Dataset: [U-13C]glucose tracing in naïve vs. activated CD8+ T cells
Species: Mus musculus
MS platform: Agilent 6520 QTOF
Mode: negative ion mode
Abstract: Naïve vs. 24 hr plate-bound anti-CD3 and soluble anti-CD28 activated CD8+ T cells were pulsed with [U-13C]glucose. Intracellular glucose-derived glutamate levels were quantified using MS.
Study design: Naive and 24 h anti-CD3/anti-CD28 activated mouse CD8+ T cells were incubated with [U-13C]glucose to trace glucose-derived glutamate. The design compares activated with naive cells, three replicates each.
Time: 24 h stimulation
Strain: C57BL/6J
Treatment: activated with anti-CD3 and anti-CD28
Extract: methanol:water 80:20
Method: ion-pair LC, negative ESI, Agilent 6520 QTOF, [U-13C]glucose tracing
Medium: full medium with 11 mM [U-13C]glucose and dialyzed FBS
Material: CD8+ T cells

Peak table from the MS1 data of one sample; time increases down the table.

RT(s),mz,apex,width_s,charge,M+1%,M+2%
305,426.018,1.2e3,12,-,-,-
306,425.014,2.1e3,16,-,-,-
306,115.019,1.8e3,10,-,-,-
306,114.991,1.6e3,11,-,-,-
306,423.007,1.5e3,13,-,-,-
306,428.026,1.4e3,14,-,-,-
307,128.959,2.6e3,12,-,-,-
307,167.056,1.9e3,5,-,-,-
307,526.253,2.2e3,2,-,-,-
308,1034.992,2.2e3,25,-,-,-
309,296.984,1.2e3,9,-,-,-
310,528.261,1.4e3,2,1,47,-
310,526.253,2.9e3,2,-,-,-
311,135.028,4.3e3,11,-,-,-
312,327.022,1.7e3,5,-,-,-
312,271.056,3.6e3,5,-,-,-
313,243.061,3.2e3,4,1,16,-
313,152.029,2.3e3,4,-,-,-
313,245.090,1.5e3,5,-,-,-
313,138.970,1.3e3,3,-,-,-
313,153.032,1.2e3,4,-,-,-
314,214.048,1.4e3,3,-,-,-
317,168.065,3.0e3,2,-,-,-
317,175.016,1.4e3,7,-,-,-
317,204.040,1.3e3,2,-,-,-
317,967.006,1.2e3,7,-,-,-
317,291.191,1.6e3,2,-,-,-
318,146.082,4.5e3,2,1,10,-
318,198.071,2.6e3,2,-,-,-
318,203.082,4.2e3,2,-,-,-
319,115.019,2.1e3,9,-,-,-
319,114.014,3.6e3,5,-,-,-
320,112.012,2.7e3,12,-,-,-
320,296.994,1.7e3,5,-,-,-
322,957.994,4.1e3,1,1,24,-
322,175.015,2.0e3,6,-,-,-
323,114.016,2.8e3,4,-,-,-
323,111.010,1.7e3,14,-,-,-
323,650.331,1.5e3,2,-,-,-
324,648.327,1.6e3,2,-,-,-
